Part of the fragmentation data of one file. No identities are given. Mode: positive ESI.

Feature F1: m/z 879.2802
large [> 20 %]	57.035; 116.054; 172.117
small [≤ 20 %]	471.108; 473.105; 855.216; 73.048; 775.573; 773.558; 173.119; 805.591; 147.067

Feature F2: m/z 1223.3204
large [> 20 %]	184.074; 102.128; 903.744
small [≤ 20 %]	877.728; 57.071; 371.164; 871.579; 782.569; 685.440; 172.117; 116.054; 665.449; 709.475; 621.423; 753.502; 577.397; 533.370; 803.602

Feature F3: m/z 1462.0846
large [> 20 %]	903.744; 877.728; 371.164
small [≤ 20 %]	803.602; 90.977; 59.061; 158.965; 471.108; 357.149; 537.395; 1077.271; 107.968; 381.299; 615.146; 701.550; 893.729; 542.341; 520.328

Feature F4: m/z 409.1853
large [> 20 %]	57.071; 172.117; 371.164; 116.054; 59.061; 90.977; 185.078; 158.965
small [≤ 20 %]	357.149; 107.968; 85.102; 146.983; 73.048; 385.181; 173.120; 281.053; 356.074; 373.162

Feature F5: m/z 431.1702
large [> 20 %]	57.071; 172.117; 371.164; 116.054; 71.086
small [≤ 20 %]	85.102; 73.048; 173.120; 281.053; 356.074; 147.066

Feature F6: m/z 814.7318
large [> 20 %]	90.977; 80.949; 226.953; 96.923; 216.925; 158.965
small [≤ 20 %]	82.946; 106.951; 98.920; 232.898; 218.922; 242.927; 112.896; 150.015; 174.939

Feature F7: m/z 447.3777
large [> 20 %]	184.074
small [≤ 20 %]	57.071; 445.317; 185.078; 401.291; 71.086; 355.072; 89.061

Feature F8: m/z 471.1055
large [> 20 %]	102.128
small [≤ 20 %]	57.071; 172.117; 116.054; 445.317; 103.132; 401.291; 71.086; 355.072; 471.108; 357.149; 89.061; 381.299; 130.160; 284.296

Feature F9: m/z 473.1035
large [> 20 %]	57.071; 172.117; 116.054; 445.317; 103.132; 71.086
small [≤ 20 %]	401.291; 471.108; 357.149; 355.072; 89.061; 381.299; 473.106; 85.102; 73.048; 173.120; 281.053; 147.066

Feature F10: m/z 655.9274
large [> 20 %]	184.074; 102.128
small [≤ 20 %]	57.071; 371.165; 172.117; 116.054; 621.423; 577.397; 533.370; 489.344; 445.317; 59.061; 90.977; 157.085; 103.132; 185.077; 158.965; 401.291

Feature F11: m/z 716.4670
large [> 20 %]	184.074; 102.128
small [≤ 20 %]	57.071; 685.440; 665.449; 621.423; 577.397; 533.370; 709.475; 489.344; 445.317; 157.085; 103.132; 401.291; 71.086; 550.630; 89.061

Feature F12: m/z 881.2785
large [> 20 %]	57.071; 685.441; 172.117; 116.054; 665.449; 621.423; 489.344; 445.317; 715.552; 103.132; 71.086
small [≤ 20 %]	401.291; 550.630; 471.108; 355.072; 841.557; 89.060; 284.296

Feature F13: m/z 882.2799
large [> 20 %]	57.071; 685.440; 172.117; 116.054; 533.370; 621.423; 577.397; 445.317; 489.344; 753.502; 715.550; 103.132; 71.086
small [≤ 20 %]	401.291; 550.630; 471.108; 355.072; 841.557

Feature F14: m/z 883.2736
large [> 20 %]	57.071; 371.164; 172.117; 116.054; 709.475; 753.502; 621.423; 533.370; 445.317; 489.344; 59.061; 103.132; 185.078; 71.086
small [≤ 20 %]	401.291; 471.108; 355.072; 841.557

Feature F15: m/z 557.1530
large [> 20 %]	57.071; 172.117; 371.165; 116.053; 533.370; 489.344; 185.077; 103.132; 71.086; 401.291
small [≤ 20 %]	357.149; 471.108; 89.060; 355.072; 130.160; 85.102; 473.105; 73.048

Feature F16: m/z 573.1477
large [> 20 %]	57.071; 172.117; 371.165; 116.053; 71.086
small [≤ 20 %]	471.108; 564.354; 85.102; 473.105; 73.048; 446.320; 173.119; 281.053; 356.073; 147.067

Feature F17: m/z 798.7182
large [> 20 %]	90.977; 80.949; 226.953; 96.923; 216.925; 158.965
small [≤ 20 %]	82.946; 106.951; 98.920; 232.898; 218.922; 242.927; 112.896; 150.015; 174.939

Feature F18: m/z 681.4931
large [> 20 %]	184.074; 102.128
small [≤ 20 %]	57.071; 371.165; 172.117; 116.053; 665.449; 621.423; 533.370; 577.397; 489.344; 445.317; 59.061; 157.085; 185.077; 103.132; 71.086; 401.291

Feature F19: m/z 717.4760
large [> 20 %]	184.074; 102.128
small [≤ 20 %]	57.071; 371.165; 685.440; 172.117; 116.053; 709.476; 665.449; 621.423; 533.370; 577.397; 489.344; 445.317; 59.061; 90.977; 185.077; 157.085

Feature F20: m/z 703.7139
large [> 20 %]	184.074; 102.128
small [≤ 20 %]	57.071; 371.164; 685.440; 172.117; 116.053; 621.423; 533.370; 577.397; 445.317; 489.344; 59.061; 157.085; 185.078; 103.132; 401.291; 71.086

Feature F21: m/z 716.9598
large [> 20 %]	184.074; 102.128
small [≤ 20 %]	57.071; 371.164; 685.440; 172.117; 116.053; 709.476; 621.423; 533.370; 577.397; 665.449; 489.344; 445.317; 90.977; 59.061; 157.085; 185.078

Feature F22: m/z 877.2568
large [> 20 %]	184.074; 102.128
small [≤ 20 %]	57.071; 371.164; 871.578; 782.569; 685.440; 172.117; 116.053; 709.476; 665.449; 621.423; 753.503; 533.370; 577.397; 803.607; 489.344; 808.586

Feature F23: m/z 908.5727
large [> 20 %]	903.744
small [≤ 20 %]	879.739; 839.711; 780.553; 537.394; 701.549; 867.712; 731.553; 893.731; 853.727

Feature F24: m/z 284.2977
large [> 20 %]	184.074; 102.128
small [≤ 20 %]	57.071; 172.117; 116.054; 185.078; 103.132; 71.086; 89.060

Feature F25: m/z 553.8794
large [> 20 %]	371.165; 357.149
small [≤ 20 %]	471.107; 537.394; 542.341; 520.329; 381.299; 498.314; 473.106; 542.842; 520.830; 498.815

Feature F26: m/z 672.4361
large [> 20 %]	371.164; 90.977; 59.061; 158.965; 74.097; 537.395; 107.967
small [≤ 20 %]	669.430; 616.150; 385.181; 625.398; 520.830; 581.371; 564.645

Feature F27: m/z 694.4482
large [> 20 %]	542.341; 498.314; 616.149; 281.052; 667.455; 186.080; 356.073
small [≤ 20 %]	373.163; 476.301; 555.440; 655.505; 688.457; 672.442; 262.254

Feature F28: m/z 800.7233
large [> 20 %]	90.977; 80.949; 226.953; 96.923; 216.925; 158.965
small [≤ 20 %]	82.946; 106.951; 98.920; 232.898; 218.922; 242.927; 112.896; 150.015; 174.939

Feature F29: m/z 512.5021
large [> 20 %]	184.074; 102.128
small [≤ 20 %]	57.071; 371.164; 172.117; 116.053; 489.344; 445.317; 90.977; 185.078; 157.085; 103.132; 71.086; 59.061; 401.290; 74.097; 357.149; 107.968

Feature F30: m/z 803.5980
large [> 20 %]	102.128
small [≤ 20 %]	371.164; 803.601; 357.149; 537.395; 615.146; 471.107

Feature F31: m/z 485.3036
large [> 20 %]	184.074; 102.128
small [≤ 20 %]	57.071; 371.165; 116.053; 172.117; 445.318; 90.978; 59.061; 185.078; 158.965; 157.085; 103.132; 401.290; 83.062; 71.086; 74.097; 357.149

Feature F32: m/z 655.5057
large [> 20 %]	102.128
small [≤ 20 %]	371.165; 577.397; 621.423; 533.370; 489.344; 445.317; 59.061; 158.965; 157.084; 103.132; 401.291; 83.062; 74.097; 615.147; 355.072; 130.160

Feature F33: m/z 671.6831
large [> 20 %]	371.165; 90.978; 59.061; 158.965; 74.097; 537.395; 357.149; 107.967; 615.148
small [≤ 20 %]	669.432; 625.399; 385.181; 659.489; 581.372; 564.646

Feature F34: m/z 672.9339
large [> 20 %]	616.148; 667.456
small [≤ 20 %]	615.468; 187.038; 476.300; 262.253; 650.425; 555.440; 558.487; 618.520; 607.486; 640.946; 185.034; 656.504; 453.334; 171.173

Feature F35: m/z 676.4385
large [> 20 %]	184.074; 102.128
small [≤ 20 %]	371.165; 665.449; 577.397; 533.370; 621.423; 489.344; 445.317; 90.977; 185.078; 158.965; 157.084; 103.132; 59.061; 401.291; 83.062; 74.097

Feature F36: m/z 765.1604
large [> 20 %]	537.395; 707.414; 615.148; 471.106; 677.397; 741.559; 727.498; 721.481; 659.489
small [≤ 20 %]	727.565; 564.646; 704.552; 765.166; 726.511; 597.474; 283.264; 187.037; 650.429

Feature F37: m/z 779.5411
large [> 20 %]	371.165; 90.978; 158.965; 59.061; 537.395; 357.149; 107.967; 701.549
small [≤ 20 %]	542.341; 707.414; 723.488; 86.097; 146.983; 385.181; 775.574; 520.829; 773.558; 677.397

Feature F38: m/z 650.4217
large [> 20 %]	615.148; 537.395; 146.983; 586.366; 520.829; 221.086
small [≤ 20 %]	357.071; 597.474; 615.466; 264.268; 565.647; 97.103; 289.102; 177.113; 262.254; 555.442

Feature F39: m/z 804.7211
large [> 20 %]	90.977; 226.953; 216.925; 158.965
small [≤ 20 %]	106.951; 232.898; 218.922; 242.927; 150.015; 174.939

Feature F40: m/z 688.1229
large [> 20 %]	102.128
small [≤ 20 %]	371.164; 685.440; 90.977; 59.061; 158.965; 157.084; 74.097; 103.132; 615.148; 130.160

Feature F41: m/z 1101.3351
large [> 20 %]	184.074; 102.128
small [≤ 20 %]	871.579; 621.423; 803.604; 116.053; 172.117; 577.397; 1003.256; 185.078; 103.132; 537.395; 666.453; 710.478; 357.149

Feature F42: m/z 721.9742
large [> 20 %]	184.074; 102.128
small [≤ 20 %]	57.071; 371.165; 685.440; 665.450; 709.475; 621.423; 577.397; 533.370; 116.053; 172.117; 489.344; 445.317; 90.977; 59.061; 158.965; 157.084

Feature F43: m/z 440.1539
large [> 20 %]	184.074; 102.128
small [≤ 20 %]	57.071; 371.164; 116.054; 172.117; 90.977; 59.061; 158.965; 157.085; 185.078; 103.132; 71.086; 74.097; 401.291; 357.149; 107.967; 355.072

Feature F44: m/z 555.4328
large [> 20 %]	184.074; 102.128
small [≤ 20 %]	533.370; 116.053; 489.344; 172.117; 445.317; 185.078; 103.132; 537.395; 401.291; 357.149; 89.061

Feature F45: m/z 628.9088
large [> 20 %]	184.074; 102.128
small [≤ 20 %]	57.071; 371.165; 621.423; 577.397; 533.370; 489.344; 157.085; 445.317; 185.078; 103.132; 74.097; 71.086; 401.291; 357.149; 355.072; 537.395

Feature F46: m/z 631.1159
large [> 20 %]	371.165; 357.149; 537.395
small [≤ 20 %]	615.149; 542.340; 520.328; 564.354; 498.315; 586.367; 542.842; 520.829; 564.855; 498.815; 586.869; 608.881

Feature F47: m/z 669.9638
large [> 20 %]	371.165; 90.978; 158.965; 59.061; 537.395; 357.149; 107.967
small [≤ 20 %]	615.149; 542.340; 520.328; 564.354; 498.315; 659.489; 86.097; 146.983; 625.399; 542.842; 520.829

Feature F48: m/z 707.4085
large [> 20 %]	537.395; 615.148; 707.414; 520.328; 498.315; 86.097; 146.983; 586.367; 677.396; 520.829; 498.815
small [≤ 20 %]	586.868; 608.882; 597.475; 628.413; 476.304; 615.462; 617.513

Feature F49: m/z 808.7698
large [> 20 %]	80.949; 96.923; 216.925
small [≤ 20 %]	82.946; 98.920; 232.898; 218.922; 112.896; 150.015; 177.026; 120.005; 206.895

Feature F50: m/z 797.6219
large [> 20 %]	184.074; 102.128
small [≤ 20 %]	57.071; 371.164; 782.570; 685.440; 709.475; 665.449; 621.423; 753.502; 533.370; 577.397; 116.054; 489.344; 445.317; 90.977; 59.061; 158.965

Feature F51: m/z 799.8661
large [> 20 %]	102.128
small [≤ 20 %]	371.165; 685.440; 90.978; 158.965; 59.061; 157.085; 701.550; 103.132; 74.097; 537.395; 107.967; 615.149; 130.159

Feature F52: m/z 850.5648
large [> 20 %]	184.074; 102.128
small [≤ 20 %]	57.071; 371.164; 782.570; 685.440; 709.475; 665.449; 753.502; 621.423; 803.602; 533.370; 577.397; 116.054; 172.117; 489.344; 808.586; 797.531

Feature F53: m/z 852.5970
large [> 20 %]	184.074; 102.128
small [≤ 20 %]	57.071; 371.164; 782.570; 685.440; 709.475; 665.449; 753.502; 621.423; 803.602; 533.370; 577.397; 116.054; 172.117; 489.344; 808.586; 797.531

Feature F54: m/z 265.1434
large [> 20 %]	184.074; 102.128
small [≤ 20 %]	57.071; 116.053; 90.978; 158.965; 59.061; 157.085; 185.078; 103.132; 74.097; 83.061; 71.086; 107.967

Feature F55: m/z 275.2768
large [> 20 %]	184.074; 102.128
small [≤ 20 %]	90.978; 158.965; 59.061; 157.085; 185.078; 103.132; 74.097; 71.086; 107.967

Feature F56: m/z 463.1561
large [> 20 %]	184.074; 102.128
small [≤ 20 %]	57.071; 371.165; 90.978; 445.317; 158.965; 59.061; 157.085; 185.078; 103.132; 74.097; 71.086; 401.290; 107.967; 357.149

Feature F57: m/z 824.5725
large [> 20 %]	371.165; 782.569; 803.600; 90.978; 158.965; 59.061; 537.395; 780.553; 107.967; 701.550; 357.149
small [≤ 20 %]	707.414; 723.488; 669.429; 659.489; 146.983; 625.399; 586.367

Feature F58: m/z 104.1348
large [> 20 %]	102.128
small [≤ 20 %]	57.071; 90.977; 59.061; 74.097; 71.086; 83.061; 89.061

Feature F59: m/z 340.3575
large [> 20 %]	83.062; 86.097; 146.983
small [≤ 20 %]	156.141; 57.034

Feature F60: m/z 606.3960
large [> 20 %]	184.074; 102.128
small [≤ 20 %]	577.397; 533.370; 445.318; 489.344; 185.078; 103.132; 537.394; 401.290

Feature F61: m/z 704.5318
large [> 20 %]	184.074; 102.128
small [≤ 20 %]	57.071; 665.450; 621.423; 577.397; 533.370; 116.054; 489.344; 172.117; 445.318; 185.078; 103.132; 401.290; 537.394

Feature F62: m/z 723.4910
large [> 20 %]	83.062; 357.149; 498.315; 520.830; 58.067; 564.855
small [≤ 20 %]	711.480; 667.456; 625.491; 623.432; 357.069; 707.492; 187.037; 264.270; 719.539; 311.294

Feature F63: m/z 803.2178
large [> 20 %]	90.977; 780.554; 659.489; 731.550; 86.097; 85.102; 671.526; 723.487; 759.575; 741.559; 60.056
small [≤ 20 %]	58.067; 564.855; 787.606; 703.563; 221.085; 581.371; 721.483

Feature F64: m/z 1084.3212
large [> 20 %]	184.074; 102.128; 903.744; 877.728
small [≤ 20 %]	782.570; 371.164; 871.579; 685.440; 621.422; 577.396; 533.370; 489.344; 90.977; 808.585; 445.317; 158.965; 839.711; 59.061

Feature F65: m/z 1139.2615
large [> 20 %]	184.074; 102.128; 903.744; 877.728
small [≤ 20 %]	782.570; 371.164; 871.579; 685.440; 665.450; 753.503; 621.422; 577.396; 533.370; 709.476; 489.344; 90.977; 808.585; 158.965

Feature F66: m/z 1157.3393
large [> 20 %]	184.074; 102.128; 903.744; 877.728
small [≤ 20 %]	782.570; 371.164; 533.370; 90.977; 808.585; 157.085; 185.078; 760.585; 83.061; 839.711; 103.132; 74.097; 59.061; 780.554

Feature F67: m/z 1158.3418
large [> 20 %]	903.744; 371.164
small [≤ 20 %]	803.601; 879.740; 839.711; 83.061; 780.554; 537.395; 1039.649; 701.551; 357.149; 659.487; 542.340; 707.416; 146.983; 86.097; 498.314; 853.722

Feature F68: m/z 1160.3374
large [> 20 %]	904.748; 371.164; 803.601; 879.740; 839.711
small [≤ 20 %]	780.554; 537.395; 1039.649; 701.551; 357.149; 659.487; 995.620; 542.340; 707.416; 146.983; 86.097; 853.722; 726.510

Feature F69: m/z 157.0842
large [> 20 %]	102.128
small [≤ 20 %]	157.085; 103.132

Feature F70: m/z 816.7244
large [> 20 %]	80.949; 96.923; 216.925
small [≤ 20 %]	82.946; 98.920; 232.898; 218.922; 112.896; 150.015; 527.165; 177.026; 120.005; 206.895

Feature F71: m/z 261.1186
large [> 20 %]	102.128
small [≤ 20 %]	157.085; 103.132; 83.061

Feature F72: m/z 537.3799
large [> 20 %]	102.128
small [≤ 20 %]	371.164; 103.132; 74.097

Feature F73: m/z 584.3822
large [> 20 %]	184.074; 102.128
small [≤ 20 %]	577.396; 533.370; 489.344; 445.317; 185.078; 103.132; 537.395; 401.290; 357.149

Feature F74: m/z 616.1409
large [> 20 %]	102.128
small [≤ 20 %]	371.164; 172.117; 158.965; 59.061; 157.085; 103.132; 74.097; 107.968; 355.073; 130.160
